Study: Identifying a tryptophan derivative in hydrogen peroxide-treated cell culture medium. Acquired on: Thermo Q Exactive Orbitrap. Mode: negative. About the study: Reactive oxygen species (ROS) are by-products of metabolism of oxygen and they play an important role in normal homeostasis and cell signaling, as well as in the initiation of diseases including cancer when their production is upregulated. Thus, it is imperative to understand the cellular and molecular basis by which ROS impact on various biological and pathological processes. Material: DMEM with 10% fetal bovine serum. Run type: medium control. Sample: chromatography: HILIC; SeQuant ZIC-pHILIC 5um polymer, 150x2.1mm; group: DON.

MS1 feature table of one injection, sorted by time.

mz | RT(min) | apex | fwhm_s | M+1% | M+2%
321.171 | 2.88 | 8.3e4 | 15 | - | -
293.267 | 2.88 | 8.1e4 | 13 | - | -
137.071 | 2.88 | 8.1e4 | 92 | - | -
233.154 | 2.88 | 7.4e4 | 22 | - | -
141.066 | 2.88 | 7.4e4 | 105 | - | -
132.019 | 2.88 | 7.3e4 | 12 | - | -
241.181 | 2.88 | 7.1e4 | 14 | - | -
229.054 | 2.88 | 7.0e4 | 7 | - | -
293.646 | 2.88 | 6.3e4 | 7 | - | -
264.100 | 2.88 | 6.2e4 | 58 | - | -
207.088 | 2.88 | 5.9e4 | 58 | - | -
285.207 | 2.88 | 5.7e4 | 16 | - | -
267.160 | 2.88 | 5.7e4 | 14 | - | -
211.170 | 2.88 | 5.6e4 | 7 | - | -
223.170 | 2.88 | 5.4e4 | 11 | - | -
176.046 | 2.88 | 5.4e4 | 26 | - | -
79.029 | 2.88 | 5.3e4 | 37 | - | -
377.234 | 2.88 | 4.9e4 | 11 | - | -
214.092 | 2.88 | 4.6e4 | 121 | - | -
93.045 | 2.88 | 4.5e4 | 37 | - | -
195.968 | 2.88 | 4.5e4 | 36 | - | -
219.088 | 2.88 | 4.2e4 | 35 | - | -
283.155 | 2.88 | 3.8e4 | 18 | - | -
197.154 | 2.90 | 1.3e5 | 13 | - | -
286.091 | 2.90 | 1.2e5 | 16 | - | -
135.044 | 2.90 | 9.4e4 | 22 | - | -
242.105 | 2.90 | 8.6e4 | 37 | - | -
170.046 | 2.90 | 8.3e4 | 90 | - | -
211.134 | 2.90 | 8.0e4 | 19 | - | -
215.165 | 2.90 | 7.4e4 | 19 | - | -
193.090 | 2.90 | 6.7e4 | 9 | - | -
158.054 | 2.90 | 6.6e4 | 39 | - | -
356.172 | 2.90 | 6.1e4 | 20 | - | -
182.082 | 2.90 | 6.1e4 | 9 | - | -
151.050 | 2.90 | 5.5e4 | 49 | - | -
201.149 | 2.90 | 5.5e4 | 17 | - | -
147.055 | 2.90 | 5.0e4 | 33 | - | -
226.073 | 2.90 | 4.9e4 | 30 | - | -
309.207 | 2.90 | 4.8e4 | 12 | - | -
255.124 | 2.90 | 4.7e4 | 30 | - | -
226.110 | 2.90 | 4.0e4 | 7 | - | -
223.134 | 2.90 | 3.6e4 | 24 | - | -
158.046 | 2.93 | 2.3e5 | 44 | - | -
173.046 | 2.93 | 1.5e5 | 39 | - | -
156.056 | 2.93 | 1.3e5 | 37 | - | -
217.967 | 2.93 | 9.5e4 | 10 | - | -
169.051 | 2.93 | 8.9e4 | 14 | - | -
241.144 | 2.93 | 8.1e4 | 21 | - | -
291.124 | 2.93 | 7.7e4 | 10 | - | -
89.013 | 2.93 | 7.2e4 | 30 | - | -
401.088 | 2.93 | 6.2e4 | 11 | - | -
197.058 | 2.93 | 6.1e4 | 56 | - | -
289.145 | 2.93 | 6.1e4 | 16 | - | -
351.218 | 2.93 | 5.0e4 | 16 | - | -
188.082 | 2.93 | 3.9e4 | 37 | - | -
174.086 | 2.93 | 3.8e4 | 38 | - | -
143.035 | 2.96 | 1.2e5 | 53 | - | -
121.052 | 2.96 | 7.6e4 | 12 | - | -
149.054 | 2.96 | 7.1e4 | 12 | - | -
183.138 | 2.96 | 6.7e4 | 16 | - | -
154.061 | 2.96 | 6.0e4 | 78 | - | -
94.004 | 2.96 | 5.8e4 | 39 | - | -
106.100 | 2.96 | 4.8e4 | 44 | - | -
253.145 | 2.99 | 1.6e5 | 19 | - | -
169.123 | 2.99 | 1.6e5 | 14 | - | -
187.133 | 2.99 | 1.2e5 | 14 | - | -
213.149 | 2.99 | 8.9e4 | 19 | - | -
204.946 | 2.99 | 6.1e4 | 9 | - | -
281.060 | 2.99 | 6.0e4 | 16 | - | -
315.197 | 2.99 | 5.1e4 | 12 | - | -
499.294 | 2.99 | 4.2e4 | 12 | - | -
325.166 | 2.99 | 4.0e4 | 7 | - | -
206.943 | 2.99 | 4.0e4 | 9 | - | -
244.120 | 2.99 | 2.5e4 | 17 | - | -
196.025 | 3.02 | 1.0e5 | 12 | - | -
311.186 | 3.02 | 8.7e4 | 11 | - | -
201.022 | 3.02 | 6.2e4 | 9 | - | -
107.056 | 3.02 | 5.5e4 | 10 | - | -
249.032 | 3.02 | 5.4e4 | 7 | - | -
329.191 | 3.02 | 4.9e4 | 9 | - | -
167.107 | 3.05 | 5.3e4 | 12 | - | -
134.864 | 3.05 | 4.0e4 | 33 | - | -
464.316 | 3.05 | 3.0e4 | 10 | - | -
173.024 | 3.08 | 1.8e5 | 10 | - | -
173.118 | 3.08 | 1.6e5 | 15 | - | -
498.291 | 3.08 | 1.6e5 | 14 | - | -
155.107 | 3.08 | 1.4e5 | 14 | - | -
230.997 | 3.08 | 1.3e5 | 10 | - | -
582.343 | 3.08 | 1.2e5 | 23 | 38 | -
185.111 | 3.08 | 1.2e5 | 13 | - | -
201.113 | 3.08 | 1.0e5 | 26 | - | -
329.234 | 3.08 | 8.5e4 | 19 | - | -
166.040 | 3.08 | 6.1e4 | 7 | - | -
199.133 | 3.08 | 6.0e4 | 20 | - | -
177.091 | 3.08 | 6.0e4 | 12 | - | -
480.311 | 3.08 | 5.8e4 | 17 | - | -
237.080 | 3.08 | 5.5e4 | 16 | - | -
105.059 | 3.08 | 5.5e4 | 21 | - | -
409.237 | 3.08 | 5.4e4 | 18 | - | -
249.171 | 3.08 | 5.1e4 | 7 | - | -
217.144 | 3.08 | 4.4e4 | 8 | - | -
436.284 | 3.08 | 4.4e4 | 20 | - | -
212.020 | 3.08 | 4.2e4 | 7 | - | -
200.107 | 3.08 | 3.9e4 | 8 | - | -
94.996 | 3.11 | 1.0e5 | 10 | - | -
121.028 | 3.11 | 7.4e4 | 16 | - | -
353.234 | 3.11 | 7.1e4 | 27 | - | -
369.229 | 3.11 | 4.3e4 | 15 | - | -
170.072 | 3.11 | 4.1e4 | 36 | - | -
210.004 | 3.11 | 3.1e4 | 7 | - | -
162.030 | 3.11 | 2.4e4 | 25 | - | -
227.129 | 3.14 | 6.2e4 | 23 | - | -
211.076 | 3.14 | 5.8e4 | 19 | - | -
123.019 | 3.14 | 4.9e4 | 38 | - | -
194.129 | 3.14 | 4.3e4 | 13 | - | -
185.057 | 3.14 | 3.8e4 | 33 | - | -
83.010 | 3.14 | 3.2e4 | 28 | - | -
122.036 | 3.14 | 3.0e4 | 16 | - | -
554.312 | 3.14 | 2.7e4 | 8 | - | -
141.091 | 3.16 | 1.2e5 | 14 | - | -
117.045 | 3.16 | 6.7e4 | 35 | - | -
126.030 | 3.16 | 4.5e4 | 40 | - | -
141.102 | 3.16 | 4.0e4 | 14 | - | -
110.071 | 3.16 | 3.1e4 | 12 | - | -
109.019 | 3.16 | 3.0e4 | 26 | - | -
148.062 | 3.19 | 1.6e5 | 44 | - | -
245.936 | 3.19 | 1.6e5 | 12 | - | -
198.070 | 3.19 | 1.5e5 | 11 | - | -
178.073 | 3.19 | 7.3e4 | 39 | - | -
121.059 | 3.19 | 6.3e4 | 37 | - | -
195.015 | 3.19 | 6.2e4 | 11 | - | -
214.109 | 3.19 | 6.2e4 | 33 | - | -
176.093 | 3.19 | 5.6e4 | 35 | - | -
215.105 | 3.19 | 5.3e4 | 52 | - | -
148.070 | 3.19 | 4.6e4 | 39 | - | -
275.093 | 3.19 | 4.4e4 | 9 | - | -
93.028 | 3.19 | 4.3e4 | 25 | - | -
253.121 | 3.19 | 3.8e4 | 32 | - | -
163.070 | 3.19 | 3.8e4 | 26 | - | -
271.119 | 3.19 | 3.8e4 | 9 | - | -
83.043 | 3.19 | 3.5e4 | 12 | - | -
153.077 | 3.19 | 3.4e4 | 20 | - | -
132.030 | 3.19 | 3.3e4 | 11 | - | -
195.088 | 3.19 | 3.3e4 | 22 | - | -
108.045 | 3.19 | 3.3e4 | 21 | - | -
108.047 | 3.19 | 3.1e4 | 19 | - | -
72.008 | 3.19 | 2.8e4 | 28 | - | -
181.051 | 3.19 | 2.8e4 | 12 | - | -
239.140 | 3.19 | 2.7e4 | 16 | - | -
183.052 | 3.19 | 2.4e4 | 11 | - | -
135.067 | 3.22 | 2.0e5 | 33 | - | -
185.118 | 3.22 | 1.0e5 | 24 | - | -
321.192 | 3.22 | 7.5e4 | 9 | - | -
165.978 | 3.22 | 7.3e4 | 17 | - | -
403.021 | 3.22 | 6.1e4 | 9 | - | -
156.059 | 3.22 | 5.3e4 | 9 | - | -
138.019 | 3.22 | 5.2e4 | 14 | - | -
149.071 | 3.22 | 4.4e4 | 26 | - | -
99.044 | 3.22 | 4.0e4 | 26 | - | -
190.081 | 3.22 | 3.7e4 | 25 | - | -
234.099 | 3.22 | 3.4e4 | 19 | - | -
279.112 | 3.22 | 2.6e4 | 13 | - | -
135.019 | 3.22 | 2.5e4 | 11 | - | -
193.086 | 3.22 | 2.4e4 | 12 | - | -
448.308 | 3.24 | 1.9e5 | 14 | 26 | -
237.113 | 3.24 | 1.2e5 | 9 | - | -
277.156 | 3.24 | 1.0e5 | 11 | - | -
142.099 | 3.24 | 4.9e4 | 9 | - | -
179.034 | 3.24 | 4.7e4 | 19 | - | -
126.066 | 3.24 | 4.4e4 | 35 | - | -
99.055 | 3.24 | 4.1e4 | 33 | - | -
197.118 | 3.24 | 3.4e4 | 19 | - | -
225.113 | 3.24 | 3.4e4 | 24 | - | -
212.057 | 3.24 | 3.1e4 | 11 | - | -
226.181 | 3.24 | 3.0e4 | 10 | - | -
335.172 | 3.24 | 2.8e4 | 9 | - | -
148.087 | 3.24 | 2.7e4 | 11 | - | -
203.104 | 3.24 | 2.5e4 | 12 | - | -
179.071 | 3.26 | 7.0e4 | 11 | - | -
170.985 | 3.26 | 6.4e4 | 11 | - | -
168.102 | 3.26 | 5.2e4 | 9 | - | -
226.994 | 3.26 | 5.0e4 | 14 | - | -
169.134 | 3.26 | 3.0e4 | 6 | - | -
135.038 | 3.26 | 3.0e4 | 18 | - | -
150.049 | 3.26 | 2.4e4 | 11 | - | -
159.102 | 3.29 | 1.4e5 | 18 | - | -
195.029 | 3.29 | 7.5e4 | 7 | - | -
245.139 | 3.29 | 6.2e4 | 13 | - | -
107.049 | 3.29 | 3.1e4 | 6 | - | -
243.171 | 3.31 | 1.6e5 | 8 | - | -
199.024 | 3.31 | 8.9e4 | 17 | - | -
165.018 | 3.31 | 8.6e4 | 10 | - | -
285.126 | 3.31 | 4.9e4 | 8 | - | -
97.065 | 3.31 | 3.5e4 | 8 | - | -
228.160 | 3.34 | 1.3e5 | 8 | - | -
183.102 | 3.34 | 1.0e5 | 13 | - | -
182.093 | 3.34 | 9.5e4 | 10 | - | -
213.055 | 3.34 | 9.4e4 | 22 | - | -
241.996 | 3.34 | 9.1e4 | 7 | - | -
213.113 | 3.34 | 8.3e4 | 16 | - | -
